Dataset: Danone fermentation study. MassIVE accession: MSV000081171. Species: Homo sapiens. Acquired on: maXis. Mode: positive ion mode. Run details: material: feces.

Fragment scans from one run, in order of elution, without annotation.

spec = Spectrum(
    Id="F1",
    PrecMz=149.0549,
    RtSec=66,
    Mz=np.array([81.0717,97.9894,105.0053,105.0336,105.9584,122.0209,130.9644,132.0058,134.0346,134.0968,149.0589]),
    i=np.array([3,2,3,40,2,6,2,3,6,3,100])
)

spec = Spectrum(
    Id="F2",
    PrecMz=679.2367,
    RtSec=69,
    Mz=np.array([111.0431,161.0766,245.9387,297.9721,337.1030,338.1168,341.2683,349.0282,365.1373,365.2371,366.1407,367.1400,386.0581,390.0982,392.2289,429.0902,493.1070,644.9104]),
    i=np.array([5,7,5,5,51,5,5,5,100,5,16,7,5,5,6,6,5,5])
)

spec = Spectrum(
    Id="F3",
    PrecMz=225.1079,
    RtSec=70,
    Mz=np.array([93.0685,109.0656,114.9560,119.0423,123.0310,123.0437,123.0785,138.0986,151.0322,151.0791,161.9689,163.0760,166.1202,178.0861,184.9686,209.0771,213.2306,225.1093]),
    i=np.array([8,9,7,8,8,17,17,14,8,9,14,23,9,10,8,32,10,100])
)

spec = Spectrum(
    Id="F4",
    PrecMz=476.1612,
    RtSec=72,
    Mz=np.array([102.1292,137.0820,145.0382,163.0343,233.0733,240.1168,269.1142,292.0743,301.1237,315.1545,334.0530,378.0779,385.1181,396.0668,408.1141,427.2827,430.1701,473.1456]),
    i=np.array([8,100,11,16,10,9,10,19,17,11,10,12,9,19,8,9,13,11])
)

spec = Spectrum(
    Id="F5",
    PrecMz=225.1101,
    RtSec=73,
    Mz=np.array([84.9454,85.0672,100.0740,115.0421,117.9802,137.0842,141.9541,149.0561,161.1100,165.0958,179.0652,181.1128,195.0663,204.1259,207.0638,209.0787,219.0291,225.1089]),
    i=np.array([5,5,8,5,5,6,5,17,6,7,5,6,6,7,8,17,7,100])
)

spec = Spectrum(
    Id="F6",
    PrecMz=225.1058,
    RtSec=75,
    Mz=np.array([83.0520,86.0944,97.9634,107.0593,109.0665,121.1034,150.9862,151.0370,154.9355,165.0922,179.0804,185.0463,193.0913,196.9916,198.1076,210.0760,212.0623,225.1097]),
    i=np.array([11,7,8,8,10,8,7,7,7,10,11,12,11,12,10,10,12,100])
)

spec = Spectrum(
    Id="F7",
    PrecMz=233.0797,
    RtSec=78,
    Mz=np.array([101.0572,120.0443,125.0109,158.9202,165.0104,178.9821,179.0037,187.0641,187.1193,189.0913,191.1171,197.1359,204.0603,210.0684,211.0806,215.0232,216.1574,233.0780]),
    i=np.array([7,8,9,10,8,8,12,8,10,12,9,11,8,44,9,17,7,100])
)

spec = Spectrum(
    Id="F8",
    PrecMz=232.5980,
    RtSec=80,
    Mz=np.array([94.0346,105.0338,132.0342,144.0692,149.0090,157.1319,160.0744,177.0711,180.1085,198.0835,200.0464,204.0464,209.0610,210.0682,220.0387,221.0767,222.1550,231.0599]),
    i=np.array([34,100,31,23,23,29,19,18,18,23,26,23,45,95,21,19,18,19])
)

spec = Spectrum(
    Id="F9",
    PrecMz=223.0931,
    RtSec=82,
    Mz=np.array([98.9664,123.0352,127.0751,139.1105,143.1032,150.9825,165.1110,168.0715,174.0271,198.1372,198.9475,200.9978,201.0297,203.0714,207.0262,207.0720,216.9566,223.0913]),
    i=np.array([5,5,4,4,5,5,5,5,4,4,5,8,6,6,4,5,4,100])
)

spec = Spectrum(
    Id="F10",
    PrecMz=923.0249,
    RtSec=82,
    Mz=np.array([229.9256,245.9344,247.9319,250.9117,319.9404,321.9309,337.9411,341.9359,433.9387,545.9401,565.9645,676.0013,677.9728,678.9718,789.9214,789.9859,790.9879,808.0003]),
    i=np.array([17,9,21,11,15,30,9,21,17,10,47,11,100,15,11,81,16,9])
)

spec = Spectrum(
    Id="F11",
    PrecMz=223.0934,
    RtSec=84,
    Mz=np.array([83.0847,84.0817,121.0097,122.0320,125.0040,147.0471,149.1126,153.0447,159.0629,175.0057,175.0542,175.9831,198.0114,206.0806,209.0070,212.0084,213.9845,223.0931]),
    i=np.array([4,7,7,5,5,4,6,4,4,4,5,4,4,5,4,8,6,100])
)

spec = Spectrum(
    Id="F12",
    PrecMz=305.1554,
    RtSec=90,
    Mz=np.array([84.0447,95.0484,98.0697,105.9788,132.0486,137.0597,179.1014,181.0589,208.1453,213.0736,219.1411,236.0807,264.9668,267.1339,298.1480,303.0773,303.1364,305.1573]),
    i=np.array([5,6,6,5,5,5,5,5,5,5,7,6,6,5,7,7,10,100])
)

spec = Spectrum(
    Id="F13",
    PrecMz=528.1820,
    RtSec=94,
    Mz=np.array([178.0457,180.0269,197.0278,199.0361,213.1106,214.0636,215.0622,216.0636,247.1030,283.1549,337.1036,353.9893,357.0913,364.0825,371.0477,411.0262,497.0602,510.8977]),
    i=np.array([6,6,14,11,9,100,8,17,10,9,7,9,8,6,8,7,9,7])
)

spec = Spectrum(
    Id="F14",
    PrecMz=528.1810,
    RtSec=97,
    Mz=np.array([139.0386,151.0308,153.0273,179.0234,180.0305,197.0419,199.0446,213.0440,214.0625,215.0671,216.0663,217.0658,226.8369,246.1177,259.0232,327.1455,353.0754,479.0471]),
    i=np.array([17,49,11,32,16,14,13,10,100,27,33,9,10,10,10,9,11,11])
)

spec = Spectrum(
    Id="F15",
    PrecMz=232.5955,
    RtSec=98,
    Mz=np.array([95.0525,105.0320,111.0456,119.0564,120.0477,134.9434,139.0391,148.0556,158.9304,159.8746,181.0366,187.0653,197.0086,199.1302,201.0625,210.0668,211.0750,214.0374]),
    i=np.array([6,10,5,7,16,8,8,7,7,7,10,8,6,6,5,100,5,7])
)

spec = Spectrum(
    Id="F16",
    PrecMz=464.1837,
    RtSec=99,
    Mz=np.array([110.0943,125.0045,138.0898,145.0405,163.0411,170.0650,214.0686,261.1089,263.0816,264.0876,266.0807,281.0390,284.1403,357.1212,402.1860,403.1918,446.1776,464.1850]),
    i=np.array([9,8,12,12,8,26,14,8,9,8,12,7,18,10,84,11,9,100])
)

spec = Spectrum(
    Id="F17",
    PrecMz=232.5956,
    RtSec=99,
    Mz=np.array([94.0401,95.0510,114.0956,117.0217,120.0467,123.0417,144.0783,145.0345,147.0412,165.0123,170.0629,187.0633,195.0488,210.0674,211.0635,215.9482,217.0443,221.0897]),
    i=np.array([15,5,6,6,6,6,9,5,5,7,6,5,6,100,16,6,5,10])
)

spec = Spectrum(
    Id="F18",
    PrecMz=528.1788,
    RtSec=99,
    Mz=np.array([144.0590,151.0331,153.0245,159.0484,180.0305,196.0519,197.0078,197.0368,198.0430,214.0289,214.0599,215.0663,216.0624,283.1556,309.0304,337.1025,440.0011,483.1523]),
    i=np.array([11,14,18,11,11,21,7,11,14,14,100,18,39,9,7,8,7,12])
)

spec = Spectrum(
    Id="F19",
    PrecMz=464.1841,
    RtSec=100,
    Mz=np.array([125.0036,138.0918,145.0441,147.0401,170.0716,214.0615,263.0886,264.0884,284.1432,307.0742,325.0775,402.1372,402.1861,403.1837,404.1847,446.1787,447.1728,464.1842]),
    i=np.array([11,27,18,9,9,11,17,9,22,11,11,15,88,37,15,26,8,100])
)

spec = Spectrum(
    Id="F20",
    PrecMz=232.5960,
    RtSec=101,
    Mz=np.array([81.0339,88.0210,94.0411,95.0438,100.0672,117.0220,123.0489,126.0041,170.0647,185.0901,209.0405,209.0604,210.0673,211.0433,211.0677,220.0551,221.0775,231.0614]),
    i=np.array([2,3,15,3,3,2,2,3,3,2,2,4,100,3,9,5,4,2])
)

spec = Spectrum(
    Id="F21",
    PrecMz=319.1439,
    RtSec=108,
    Mz=np.array([85.0402,111.0554,126.9633,144.0681,149.0569,159.1208,186.0397,187.0824,204.0495,231.0748,261.1427,277.1282,300.1102,302.1278,303.1412,317.1342,317.1560,317.2180]),
    i=np.array([23,26,23,26,24,28,23,24,30,30,26,100,26,30,41,46,43,72])
)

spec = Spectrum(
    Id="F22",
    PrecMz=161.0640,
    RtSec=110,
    Mz=np.array([94.0408,98.0717,105.0304,115.9670,117.9791,123.0797,126.0416,139.0533,143.1247,145.0126,148.0525,148.1118,151.0289,161.0641]),
    i=np.array([7,10,7,6,6,7,9,17,6,8,8,9,7,100])
)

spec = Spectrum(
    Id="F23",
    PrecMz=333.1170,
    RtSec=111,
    Mz=np.array([105.0347,108.0494,116.0696,123.0453,145.0633,146.9939,149.0585,150.0646,165.0609,167.0670,183.1165,204.0066,216.0426,242.0705,261.1301,275.1091,289.0284,333.1148]),
    i=np.array([6,6,4,4,4,4,100,12,4,8,4,4,5,5,6,7,4,45])
)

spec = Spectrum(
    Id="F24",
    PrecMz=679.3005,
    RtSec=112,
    Mz=np.array([119.0717,123.0461,127.0402,143.0695,161.0754,185.0811,221.1007,238.8569,279.1421,280.1480,336.1050,337.1061,338.1141,365.1342,366.1413,408.4209,530.1486,559.1600]),
    i=np.array([15,8,11,83,11,14,12,6,16,8,7,62,18,100,36,6,8,11])
)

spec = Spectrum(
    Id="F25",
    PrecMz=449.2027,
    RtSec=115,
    Mz=np.array([116.0587,179.0888,188.0611,197.0144,223.1072,226.0570,227.0880,245.1230,257.9427,261.0660,364.9861,368.1245,384.0702,386.1919,407.1630,430.1469,438.7014,449.1992]),
    i=np.array([8,8,9,8,12,7,8,8,7,8,8,9,9,12,8,8,8,100])
)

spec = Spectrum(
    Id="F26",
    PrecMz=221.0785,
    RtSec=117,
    Mz=np.array([88.0213,155.1067,172.1155,174.1284,176.1060,176.1450,183.0886,193.0534,199.0420,205.1397,211.0374,217.0976,221.0818]),
    i=np.array([11,8,10,7,8,10,13,7,8,5,8,10,100])
)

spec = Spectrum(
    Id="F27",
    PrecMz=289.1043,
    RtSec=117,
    Mz=np.array([92.9814,112.0345,118.0257,123.0588,128.0187,138.0915,139.0077,139.0368,150.0025,151.9984,176.0701,181.1861,222.1022,225.0690,246.0680,251.1339,255.1710,289.1027]),
    i=np.array([8,4,6,5,6,6,5,4,100,5,5,4,5,5,5,8,6,13])
)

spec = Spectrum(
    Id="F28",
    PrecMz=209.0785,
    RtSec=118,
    Mz=np.array([92.0573,95.0489,120.0473,135.0808,143.9940,152.1043,160.0764,165.0953,166.0629,172.9670,175.0551,180.0494,185.0760,186.9689,191.0850,193.1072,194.0549,209.0757]),
    i=np.array([6,7,6,6,6,9,6,8,14,9,6,6,9,8,7,8,11,100])
)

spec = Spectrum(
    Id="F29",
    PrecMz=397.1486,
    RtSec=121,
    Mz=np.array([122.0505,156.0147,209.0787,210.0753,245.0294,254.1004,275.1534,302.0735,305.1224,306.9390,310.2338,315.1497,316.1435,353.2128,366.1322,394.8521,395.1921,397.1479]),
    i=np.array([10,10,22,12,16,11,9,9,9,11,9,11,9,10,13,9,9,100])
)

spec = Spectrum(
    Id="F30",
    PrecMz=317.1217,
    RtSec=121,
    Mz=np.array([102.0932,105.0336,149.0599,150.0618,167.0686,178.0643,181.0882,194.0556,197.0818,198.0837,209.0768,227.0901,228.0984,235.1013,251.0982,263.0942,281.1006,315.1809]),
    i=np.array([8,9,100,15,6,4,5,7,19,5,11,6,4,4,4,7,7,4])
)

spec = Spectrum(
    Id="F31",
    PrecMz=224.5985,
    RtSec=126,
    Mz=np.array([79.0206,84.0460,94.0406,117.0493,120.0465,121.0448,122.1029,125.0961,131.0475,161.0775,164.0676,170.0603,177.9828,179.0677,202.0697,202.9802,203.0711,205.0920]),
    i=np.array([2,2,29,5,13,4,2,3,4,3,5,6,3,7,100,3,3,10])
)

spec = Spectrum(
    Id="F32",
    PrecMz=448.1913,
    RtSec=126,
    Mz=np.array([110.0946,113.0777,125.0057,138.0896,145.0407,153.0315,170.0597,247.0920,284.1418,285.1442,310.0918,341.1271,350.7471,386.1909,387.1907,430.1754,445.2269,448.1899]),
    i=np.array([6,8,15,34,11,7,10,17,32,8,13,9,6,60,7,13,7,100])
)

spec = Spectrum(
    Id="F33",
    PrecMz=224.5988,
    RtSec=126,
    Mz=np.array([94.0413,95.0460,99.9319,120.0448,122.0592,126.0057,132.0735,160.0726,170.0631,178.0394,179.0688,187.0858,187.8316,202.0698,203.0733,205.0947,207.1422,223.0932]),
    i=np.array([24,3,4,10,3,2,3,3,5,2,4,3,3,100,19,4,4,4])
)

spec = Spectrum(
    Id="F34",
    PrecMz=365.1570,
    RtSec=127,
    Mz=np.array([115.0811,130.0912,169.0685,178.9951,182.0926,204.9892,207.0154,247.8153,251.0813,252.0327,277.0703,305.1585,305.7357,307.1744,309.1205,322.1415,322.2352,363.1619]),
    i=np.array([4,4,6,4,4,4,4,5,4,4,6,4,4,5,4,4,4,100])
)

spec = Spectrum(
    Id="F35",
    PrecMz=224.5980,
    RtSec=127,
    Mz=np.array([94.0420,103.0526,118.0398,120.0452,131.0237,135.0477,170.0640,177.1047,179.0653,185.0496,187.0880,192.1136,202.0687,203.0708,203.1107,205.0929,210.1381,223.0956]),
    i=np.array([19,2,2,6,2,3,3,4,7,3,2,2,100,9,2,3,2,2])
)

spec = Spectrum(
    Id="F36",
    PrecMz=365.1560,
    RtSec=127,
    Mz=np.array([81.0296,95.0500,111.0808,113.1146,140.0678,164.0722,165.0577,169.8642,205.1082,216.0884,221.1107,231.0616,272.2116,305.1581,313.1021,329.1006,363.1618,363.2236]),
    i=np.array([6,4,4,3,4,3,4,4,4,4,5,4,4,23,4,4,100,7])
)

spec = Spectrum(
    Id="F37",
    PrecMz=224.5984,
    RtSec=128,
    Mz=np.array([94.0402,94.8999,95.0443,117.0482,118.0480,120.0461,125.0013,131.0477,147.0421,147.0588,170.0654,179.0663,182.1539,187.0715,202.0691,203.0745,205.0959,223.0928]),
    i=np.array([40,2,5,3,2,12,2,3,2,5,4,9,2,2,100,5,5,2])
)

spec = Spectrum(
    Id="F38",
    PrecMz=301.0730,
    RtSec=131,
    Mz=np.array([81.0292,147.0623,151.0641,188.1100,190.0043,193.1350,194.0213,196.0891,199.0907,202.0670,204.0522,210.0822,226.0223,267.1953,299.1089,299.1334,299.1912,301.0755]),
    i=np.array([10,6,5,8,5,7,10,5,5,7,6,10,7,7,7,11,18,100])
)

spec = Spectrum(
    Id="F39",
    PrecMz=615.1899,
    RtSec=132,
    Mz=np.array([167.0372,181.0455,241.1477,301.0714,314.8958,336.1420,337.1026,338.1074,339.1059,340.0504,340.1182,347.0142,383.1381,413.1378,462.2068,501.0292,600.2178,612.8438]),
    i=np.array([2,3,2,15,3,3,100,25,2,2,2,2,2,2,2,2,2,3])
)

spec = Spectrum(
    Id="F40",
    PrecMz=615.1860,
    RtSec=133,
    Mz=np.array([203.0199,220.0123,278.9720,285.0764,291.1698,301.0688,302.0756,337.0019,337.1048,338.1054,338.1676,339.1104,339.1680,368.1605,463.4390,510.2053,524.1694,591.1804]),
    i=np.array([2,2,2,2,1,12,6,3,100,21,2,4,1,1,2,2,1,1])
)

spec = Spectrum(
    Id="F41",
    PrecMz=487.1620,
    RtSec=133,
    Mz=np.array([146.0579,160.9842,193.0795,209.0775,230.9895,241.1407,260.1232,281.1382,299.1250,301.0734,302.0761,303.0645,319.1861,339.0726,354.8571,381.0870,388.6541,415.1324]),
    i=np.array([4,4,5,44,4,5,5,6,6,100,13,11,4,6,4,6,4,4])
)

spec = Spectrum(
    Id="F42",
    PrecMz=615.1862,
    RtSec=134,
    Mz=np.array([168.0445,185.0492,301.0704,302.0803,310.1383,329.0968,337.0399,337.1041,338.1055,339.0746,339.1155,371.0807,379.1875,403.1627,415.1236,417.0837,475.0539,541.6875]),
    i=np.array([3,3,13,3,4,3,3,100,30,3,4,3,3,3,3,3,3,3])
)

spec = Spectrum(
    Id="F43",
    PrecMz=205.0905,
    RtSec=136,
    Mz=np.array([126.0443,139.0532,142.0444,145.0161,148.0567,161.0380,161.0638,163.0277,181.0402,183.0778,184.0788,185.0855,187.0207,187.0968,189.0426,191.1274,200.8899,205.0906]),
    i=np.array([2,2,1,2,2,1,16,4,1,22,1,1,1,1,2,1,1,100])
)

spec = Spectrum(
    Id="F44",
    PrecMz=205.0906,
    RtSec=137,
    Mz=np.array([106.1289,126.0442,139.0511,143.0035,145.0170,148.0572,149.0765,161.0075,161.0647,163.0273,181.0378,183.0770,189.0407,205.0905]),
    i=np.array([1,3,4,1,1,1,1,1,12,3,3,15,1,100])
)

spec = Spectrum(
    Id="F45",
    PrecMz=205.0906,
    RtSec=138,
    Mz=np.array([126.0421,139.0515,145.0169,148.0581,159.0689,161.0644,163.0270,181.0372,183.0477,183.0773,189.0433,205.0907]),
    i=np.array([1,1,1,1,1,11,3,1,1,11,1,100])
)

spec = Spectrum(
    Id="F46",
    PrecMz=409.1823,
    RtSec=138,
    Mz=np.array([116.0722,145.0172,171.1000,189.1247,225.0728,237.1052,251.0777,262.0698,273.0939,278.1534,279.1626,316.2597,348.1051,349.1868,350.1858,365.1447,407.1884,409.1838]),
    i=np.array([2,1,1,1,1,1,2,1,1,2,2,1,1,9,2,2,47,100])
)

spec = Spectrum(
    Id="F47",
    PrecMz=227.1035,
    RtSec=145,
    Mz=np.array([105.0327,126.0438,139.0507,145.0161,152.0547,161.0628,163.0256,174.0742,181.0393,183.0789,189.0440,195.0513,195.0761,196.0888,205.0907,207.0525,225.0655,227.1031]),
    i=np.array([1,1,2,1,1,6,2,1,2,7,2,1,1,1,13,5,1,100])
)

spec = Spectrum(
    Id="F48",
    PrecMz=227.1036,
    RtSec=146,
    Mz=np.array([126.0429,128.1114,139.0517,145.0172,146.0266,148.0585,161.0639,163.0289,174.0742,181.0400,183.0787,189.0420,205.0911,206.0898,207.0526,208.0456,225.0670,227.1043]),
    i=np.array([1,1,3,1,1,1,6,3,2,1,8,3,15,1,7,1,1,100])
)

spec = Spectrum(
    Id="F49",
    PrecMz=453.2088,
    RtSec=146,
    Mz=np.array([107.0504,111.0786,139.1126,185.0488,187.1111,214.0849,227.1047,233.0682,263.1072,321.8218,349.6576,393.2119,394.2190,418.1379,421.1778,450.6965,451.2153,453.2095]),
    i=np.array([1,1,1,1,1,1,2,1,1,1,1,6,1,1,1,1,47,100])
)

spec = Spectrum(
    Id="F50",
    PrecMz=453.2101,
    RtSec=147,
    Mz=np.array([393.2083,394.2159,451.1320,451.2137,453.2107]),
    i=np.array([15,3,2,100,35])
)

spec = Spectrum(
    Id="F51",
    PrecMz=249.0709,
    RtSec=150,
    Mz=np.array([112.0184,138.0420,138.9924,151.0396,153.0849,161.1140,163.0676,168.0679,175.0821,179.0534,184.9888,185.0407,191.0692,197.0907,203.0666,209.1086,231.1611,249.0718]),
    i=np.array([7,5,6,5,6,7,11,6,8,6,8,10,5,6,5,8,12,100])
)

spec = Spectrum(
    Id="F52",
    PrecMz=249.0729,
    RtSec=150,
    Mz=np.array([97.0193,129.0195,135.1196,136.0752,143.1074,144.0694,152.1173,156.9852,157.0488,167.0577,185.0260,196.1419,202.1052,203.1540,215.0172,220.0874,237.0577,249.0739]),
    i=np.array([6,6,7,6,7,8,7,8,17,9,7,6,10,7,6,9,8,100])
)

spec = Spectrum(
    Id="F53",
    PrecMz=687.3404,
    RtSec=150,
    Mz=np.array([133.0832,134.0862,153.0983,286.1059,363.0909,365.0173,421.1156,508.2555,524.9796,525.2028,525.2834,526.2777,529.6388,543.2240,547.1873,684.3279,685.3116,687.3425]),
    i=np.array([2,1,2,2,1,1,2,2,2,2,13,2,1,1,2,3,2,100])
)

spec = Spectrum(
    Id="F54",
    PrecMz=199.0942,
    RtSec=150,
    Mz=np.array([104.9892,105.0325,106.8821,126.9705,140.0490,145.9102,154.0339,155.1343,157.0408,165.0941,169.0089,175.0539,176.9723,181.0811,181.1225,183.0978,197.0585,199.0934]),
    i=np.array([12,22,8,7,8,6,7,9,11,12,9,9,17,9,15,7,8,100])
)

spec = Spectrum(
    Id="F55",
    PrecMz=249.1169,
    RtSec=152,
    Mz=np.array([89.0604,126.0440,139.0494,145.0194,148.0520,161.0656,163.0282,174.0714,183.0780,189.0443,196.0867,205.0897,206.0935,207.0536,227.1047,228.1070,233.0689,249.1172]),
    i=np.array([1,2,1,3,1,8,5,2,4,5,2,6,1,7,17,1,3,100])
)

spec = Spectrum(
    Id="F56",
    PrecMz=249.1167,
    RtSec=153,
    Mz=np.array([139.0510,145.0175,161.0639,163.0261,174.0708,183.0788,189.0425,196.0858,205.0913,206.0985,207.0530,208.0603,215.0578,225.0699,227.1030,228.1078,233.0692,249.1167]),
    i=np.array([1,2,3,3,1,4,2,2,5,1,5,1,1,1,12,1,4,100])
)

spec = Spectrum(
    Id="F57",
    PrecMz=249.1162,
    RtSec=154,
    Mz=np.array([144.0580,157.0610,159.0796,161.0646,163.0260,171.0831,175.0648,181.0396,183.0793,189.0444,196.0859,205.0921,207.0533,225.0629,227.1048,228.1047,233.0696,249.1165]),
    i=np.array([2,3,2,5,2,2,2,6,3,3,2,10,9,2,16,2,4,100])
)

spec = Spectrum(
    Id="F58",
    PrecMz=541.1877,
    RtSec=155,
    Mz=np.array([225.1080,227.1294,249.1126,267.1596,299.1450,328.9826,337.1075,338.1103,374.0934,398.1508,431.1194,435.2349,479.1847,497.2239,498.2265,523.2686,539.2590,541.1887]),
    i=np.array([8,6,11,6,6,6,12,9,6,7,6,5,7,22,8,8,13,100])
)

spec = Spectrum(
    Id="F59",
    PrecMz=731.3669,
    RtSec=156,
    Mz=np.array([97.0604,125.0610,220.0943,223.1018,340.0174,350.1723,420.1698,444.0594,449.1255,463.1182,467.1379,540.2693,569.3154,570.3188,657.1166,714.2476,729.2175,731.3704]),
    i=np.array([3,3,3,4,3,3,3,3,3,3,5,3,15,3,3,3,3,100])
)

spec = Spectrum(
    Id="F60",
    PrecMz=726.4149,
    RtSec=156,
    Mz=np.array([89.0577,133.0849,177.1152,219.0872,223.0171,314.1441,362.1335,375.1360,394.1894,408.1641,424.0873,469.2808,547.3269,569.3163,668.6520,697.6811,698.0920,726.4191]),
    i=np.array([41,68,23,28,26,20,28,25,28,20,25,20,40,72,26,20,22,100])
)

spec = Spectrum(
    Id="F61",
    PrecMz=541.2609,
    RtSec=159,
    Mz=np.array([265.0867,271.1254,293.1089,319.1343,337.1065,397.0721,466.9631,469.7104,481.2614,482.2509,482.2856,507.5007,539.0097,539.1641,539.2682,541.2629]),
    i=np.array([1,1,1,1,1,1,1,1,11,2,2,2,1,2,88,100])
)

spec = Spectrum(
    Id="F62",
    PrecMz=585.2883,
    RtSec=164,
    Mz=np.array([136.0663,137.0873,151.0375,181.0488,233.0780,257.0301,289.1082,293.1386,309.1592,313.0833,338.1097,366.9781,402.3181,545.1243,582.2385,583.1933,583.2874,585.2894]),
    i=np.array([1,1,2,1,1,1,1,3,1,1,1,1,1,1,1,1,3,100])
)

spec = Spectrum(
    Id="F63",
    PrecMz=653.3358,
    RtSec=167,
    Mz=np.array([104.1079,126.0837,130.9408,181.0215,181.0524,329.1347,331.1531,336.1845,337.1051,338.1092,339.1407,341.1483,403.2685,451.2258,479.6699,502.6510,651.2657,653.3382]),
    i=np.array([2,2,1,2,3,2,2,2,57,16,2,1,2,2,1,1,2,100])
)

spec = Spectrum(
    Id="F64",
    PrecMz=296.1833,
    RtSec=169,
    Mz=np.array([80.0539,89.0592,90.0632,102.0667,107.0693,120.0781,121.0800,124.0808,133.0842,134.0849,146.0934,155.1013,164.1048,168.1053,177.1102,199.1252,221.1401,278.1854]),
    i=np.array([11,100,6,14,3,3,3,27,59,5,10,15,3,6,23,8,10,4])
)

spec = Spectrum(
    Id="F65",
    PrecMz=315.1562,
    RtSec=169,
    Mz=np.array([89.0607,105.0354,133.0840,149.0590,150.0626,161.0692,163.0285,166.0876,177.1116,189.0425,207.0550,218.0962,233.0731,251.0787,271.1297,277.0968,293.1433,315.1552]),
    i=np.array([3,3,2,51,9,2,4,3,2,3,5,5,3,7,3,3,11,100])
)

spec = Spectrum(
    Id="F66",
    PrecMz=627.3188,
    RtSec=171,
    Mz=np.array([151.0413,245.0719,267.1560,285.1362,309.1628,313.1734,317.0583,337.1038,365.1306,366.1468,376.1671,381.1836,382.1841,569.3232,570.3167,625.2657,625.3456,627.3212]),
    i=np.array([3,3,6,4,4,3,3,7,5,3,3,3,3,14,8,7,7,100])
)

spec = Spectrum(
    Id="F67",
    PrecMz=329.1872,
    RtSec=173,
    Mz=np.array([89.0592,131.0686,133.0868,134.0876,144.0775,149.0605,151.1002,166.0892,175.0983,177.1115,188.1012,210.1177,221.1381,232.1299,254.1420,265.1622,283.1768,329.1823]),
    i=np.array([100,3,37,5,37,11,3,42,4,21,13,9,9,8,3,3,6,4])
)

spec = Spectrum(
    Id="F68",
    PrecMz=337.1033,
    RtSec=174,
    Mz=np.array([89.0598,124.0775,133.0824,164.0659,166.0904,177.1089,182.0799,183.0837,188.1012,210.1153,232.1308,293.1457,315.1551,329.1865,335.1156,335.1390,335.1826,337.1046]),
    i=np.array([3,2,1,3,2,1,5,2,1,2,1,1,2,1,1,1,1,100])
)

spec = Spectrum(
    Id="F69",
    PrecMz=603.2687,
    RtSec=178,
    Mz=np.array([162.0962,181.0506,209.0484,227.0579,228.0605,245.0437,245.0699,263.0801,291.1189,307.1514,337.1013,365.1282,366.1411,367.2119,413.1154,415.0995,415.1615,416.1620]),
    i=np.array([8,7,10,16,7,7,57,53,7,14,9,8,8,10,8,8,100,12])
)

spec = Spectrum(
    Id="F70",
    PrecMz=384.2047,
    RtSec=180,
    Mz=np.array([87.0451,89.0595,133.0851,144.0763,166.0896,177.1125,178.1169,188.1026,210.1160,232.1250,268.0947,276.1555,373.2086,373.7162,374.2145,381.6999,382.2021,384.2040]),
    i=np.array([1,5,4,3,4,1,1,1,4,1,1,1,2,2,1,3,3,100])
)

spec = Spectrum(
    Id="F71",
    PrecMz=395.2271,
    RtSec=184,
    Mz=np.array([80.0557,89.0589,102.0684,107.0663,133.0871,134.0909,144.0792,155.0970,166.0894,177.1111,178.1165,188.1000,199.1232,210.1156,221.1351,232.1331,261.1327,384.2434]),
    i=np.array([16,100,18,10,83,12,19,36,39,58,18,31,10,29,23,11,10,14])
)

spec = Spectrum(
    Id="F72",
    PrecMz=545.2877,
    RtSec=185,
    Mz=np.array([87.0425,89.0583,133.0876,181.0523,283.1476,331.1737,337.1044,338.1049,355.1296,387.1482,389.6848,518.2372,529.2625,534.2893,542.2501,542.7703,543.2362,545.2883]),
    i=np.array([12,20,24,24,23,15,78,21,11,11,11,15,12,15,12,17,21,100])
)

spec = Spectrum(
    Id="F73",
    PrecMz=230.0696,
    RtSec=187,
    Mz=np.array([77.0389,105.0332,106.0364,145.0140,149.0591,150.0627,151.0651,160.9917,163.0273,179.0013,181.0375,197.0113,207.0551,212.1001,215.0216,216.0244,225.0627,230.0697]),
    i=np.array([2,67,8,2,17,16,2,6,6,13,6,22,8,5,34,3,6,100])
)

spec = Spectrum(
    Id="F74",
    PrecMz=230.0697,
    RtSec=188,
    Mz=np.array([95.0471,105.0327,106.0371,145.0162,149.0591,150.0625,160.9895,163.0271,179.0009,181.0383,197.0119,198.0126,207.0551,212.1001,215.0222,216.0247,225.0640,230.0701]),
    i=np.array([1,48,4,2,17,13,4,6,9,3,19,2,6,4,24,3,8,100])
)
